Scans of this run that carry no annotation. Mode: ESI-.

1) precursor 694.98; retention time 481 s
mz <- c(126.90, 657.00, 692.98, 694.97)
intensity <- c(99, 23, 40, 100)

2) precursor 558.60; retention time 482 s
mz <- c(126.90, 227.20, 228.20)
intensity <- c(100, 47, 9)

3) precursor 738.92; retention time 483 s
mz <- c(126.90, 700.94, 736.90, 736.93, 738.92)
intensity <- c(50, 8, 11, 41, 100)

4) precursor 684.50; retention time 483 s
mz <- c(126.91, 160.84, 288.73)
intensity <- c(100, 6, 4)

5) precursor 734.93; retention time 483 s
mz <- c(126.90, 734.92)
intensity <- c(100, 51)

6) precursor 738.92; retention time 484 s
mz <- c(126.91, 736.93, 738.92)
intensity <- c(87, 33, 100)

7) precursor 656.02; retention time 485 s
mz <- c(126.91, 618.03, 619.02, 620.04, 654.02, 656.01)
intensity <- c(100, 33, 19, 22, 19, 96)

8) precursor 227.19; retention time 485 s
mz <- c(112.99, 122.97, 188.94, 197.35, 227.20)
intensity <- c(1, 1, 1, 1, 100)

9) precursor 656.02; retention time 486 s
mz <- c(126.91, 620.04, 654.02, 656.02)
intensity <- c(93, 39, 36, 100)

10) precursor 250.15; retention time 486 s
mz <- c(188.94, 250.14)
intensity <- c(9, 100)

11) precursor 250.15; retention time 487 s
mz <- c(250.14)
intensity <- c(100)

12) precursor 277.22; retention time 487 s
mz <- c(126.91)
intensity <- c(100)

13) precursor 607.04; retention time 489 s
mz <- c(126.91, 535.10, 569.07, 570.10, 571.07, 572.05, 572.08, 605.05, 607.04)
intensity <- c(39, 24, 19, 19, 100, 18, 21, 38, 93)

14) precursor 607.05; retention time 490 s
mz <- c(126.90, 536.09, 571.07, 607.04)
intensity <- c(36, 17, 19, 100)

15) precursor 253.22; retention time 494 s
mz <- c(253.22)
intensity <- c(100)

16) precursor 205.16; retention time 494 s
mz <- c(205.16)
intensity <- c(100)

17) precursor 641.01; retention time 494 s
mz <- c(126.91, 141.06, 162.84, 413.14, 531.06, 531.08, 533.07, 567.06, 569.05, 603.02, 605.02, 606.03, 607.02, 639.01, 641.01)
intensity <- c(24, 9, 13, 10, 11, 12, 11, 13, 23, 25, 32, 27, 20, 28, 100)

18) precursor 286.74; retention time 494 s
mz <- c(227.20, 228.21)
intensity <- c(100, 8)

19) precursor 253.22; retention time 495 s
mz <- c(147.70, 253.22)
intensity <- c(2, 100)

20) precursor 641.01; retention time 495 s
mz <- c(114.93, 116.92, 160.84, 495.10, 497.10, 531.08, 533.07, 567.06, 568.06, 569.05, 570.05, 571.05, 603.03, 604.03, 605.03, 606.03, 607.02, 639.01, 641.01, 641.06)
intensity <- c(4, 1, 2, 2, 1, 3, 5, 8, 4, 15, 3, 3, 17, 5, 29, 8, 10, 23, 100, 1)

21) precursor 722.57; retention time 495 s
mz <- c(126.91, 158.85, 160.84, 162.84, 236.76, 238.75, 240.75, 242.75, 722.91)
intensity <- c(53, 46, 81, 45, 22, 100, 78, 33, 20)

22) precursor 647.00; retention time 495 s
mz <- c(114.93, 116.92, 126.91, 514.42, 533.07, 569.03, 569.05, 571.04, 571.06, 572.05, 573.05, 574.04, 607.02, 608.03, 609.03, 610.03, 611.01, 645.00, 646.95, 647.00)
intensity <- c(5, 8, 12, 5, 6, 4, 6, 12, 8, 4, 16, 5, 17, 10, 51, 12, 7, 100, 6, 81)

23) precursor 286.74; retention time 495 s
mz <- c(125.06, 227.20)
intensity <- c(10, 100)

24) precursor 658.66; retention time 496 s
mz <- c(126.91, 496.80, 496.82, 657.01, 659.01)
intensity <- c(67, 35, 47, 81, 100)

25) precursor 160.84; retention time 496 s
mz <- c(145.07)
intensity <- c(100)

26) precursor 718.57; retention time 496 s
mz <- c(126.90, 158.85, 160.84, 216.83, 236.75, 238.75, 718.91)
intensity <- c(100, 55, 50, 19, 54, 78, 35)

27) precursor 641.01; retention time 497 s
mz <- c(114.93, 495.10, 531.08, 533.08, 567.06, 568.06, 569.05, 570.06, 571.05, 603.03, 604.04, 605.03, 606.03, 607.03, 639.01, 641.01)
intensity <- c(3, 2, 4, 5, 10, 2, 9, 2, 3, 12, 6, 33, 4, 8, 20, 100)

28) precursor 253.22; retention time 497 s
mz <- c(154.95, 253.22)
intensity <- c(2, 100)

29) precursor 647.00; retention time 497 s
mz <- c(535.07, 571.05, 573.05, 607.03, 608.03, 609.03, 610.03, 611.02, 612.03, 645.00, 647.00)
intensity <- c(5, 13, 7, 19, 6, 32, 11, 10, 4, 100, 60)

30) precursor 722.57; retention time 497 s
mz <- c(126.91, 160.84, 162.84, 238.75, 240.75, 478.78, 720.91, 722.91)
intensity <- c(63, 55, 41, 100, 67, 18, 32, 34)

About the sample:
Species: Asparagopsis taxiformis
MS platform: Bruker timsTOF
Study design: Seasonal survey of the red alga Asparagopsis taxiformis at Mediterranean sites, linking metabolite profiles to season and seawater temperature. Extracts of gametophytes were separated into crude and vacuum liquid chromatography fractions and profiled by LC-MS/MS.
Preparation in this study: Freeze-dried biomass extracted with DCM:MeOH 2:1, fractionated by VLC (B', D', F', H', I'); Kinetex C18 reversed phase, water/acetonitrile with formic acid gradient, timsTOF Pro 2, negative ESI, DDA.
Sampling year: 2022
Material: gametophyte thalli
Time: Winter
Run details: chromatography: Reversed phase; Phenomenex Kinetex C18 (50 x 2.1mm,1.7um)
Project: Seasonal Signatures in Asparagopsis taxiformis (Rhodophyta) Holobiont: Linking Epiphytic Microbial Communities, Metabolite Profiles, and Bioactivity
